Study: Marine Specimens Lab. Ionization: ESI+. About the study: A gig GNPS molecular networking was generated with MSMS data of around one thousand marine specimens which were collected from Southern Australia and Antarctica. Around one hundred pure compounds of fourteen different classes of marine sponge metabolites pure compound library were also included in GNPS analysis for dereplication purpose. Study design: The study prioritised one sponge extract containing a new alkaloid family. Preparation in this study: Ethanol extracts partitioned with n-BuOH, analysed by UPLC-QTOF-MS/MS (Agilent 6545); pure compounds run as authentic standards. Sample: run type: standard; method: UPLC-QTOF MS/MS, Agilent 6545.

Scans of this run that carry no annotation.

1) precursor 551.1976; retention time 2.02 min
279.097 <999>
237.054 <293>
221.063 <252>
297.100 <242>
118.028 <239>
251.091 <233>
163.038 <224>
107.044 <210>
252.096 <208>
181.065 <204>
181.046 <190>
197.040 <184>
151.033 <172>
151.043 <170>
197.056 <169>
186.002 <162>
219.070 <154>
171.027 <146>
306.101 <145>
247.063 <141>
429.133 <140>
250.063 <135>

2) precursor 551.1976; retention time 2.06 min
279.093 <999>
135.029 <302>
247.065 <280>
280.095 <176>
160.063 <163>
119.021 <145>
313.104 <137>
295.096 <132>
219.061 <128>
248.071 <127>
151.042 <122>
217.093 <119>
173.055 <115>
277.069 <109>
249.080 <104>
237.070 <100>
106.019 <97>
220.058 <94>
222.069 <82>
221.062 <76>
220.998 <75>
118.026 <72>

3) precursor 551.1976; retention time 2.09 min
279.094 <999>
277.084 <682>
105.022 <641>
151.039 <641>
160.056 <581>
236.089 <497>
295.089 <497>
248.070 <488>
311.086 <447>
280.100 <438>
319.091 <423>
128.073 <410>
152.034 <404>
296.097 <402>
118.029 <392>
135.041 <384>
221.061 <373>
247.069 <367>
234.063 <364>
438.143 <361>
297.078 <330>
133.050 <320>

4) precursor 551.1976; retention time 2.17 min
189.048 <999>
519.167 <945>
277.081 <864>
383.109 <758>
441.165 <751>
440.164 <638>
159.051 <611>
279.086 <600>
169.066 <568>
234.057 <567>
119.018 <527>
133.025 <519>
170.031 <512>
118.023 <498>
278.081 <484>
106.013 <459>
213.046 <446>
235.064 <421>
219.063 <416>
188.041 <402>
520.169 <385>
212.069 <373>

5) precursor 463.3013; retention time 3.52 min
463.301 <999>
156.073 <179>
337.155 <133>
199.093 <131>
186.088 <117>
171.065 <110>
377.184 <78>
237.117 <72>
244.116 <67>
188.089 <64>
111.044 <62>
140.090 <61>
377.208 <49>
215.094 <48>
366.971 <46>
126.061 <38>
112.044 <37>
116.045 <36>
134.101 <35>
226.005 <34>
155.067 <29>
160.045 <10>

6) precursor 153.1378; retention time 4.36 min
111.094 <999>
153.136 <899>
109.075 <872>
137.105 <529>
125.105 <342>
124.093 <236>
126.108 <175>
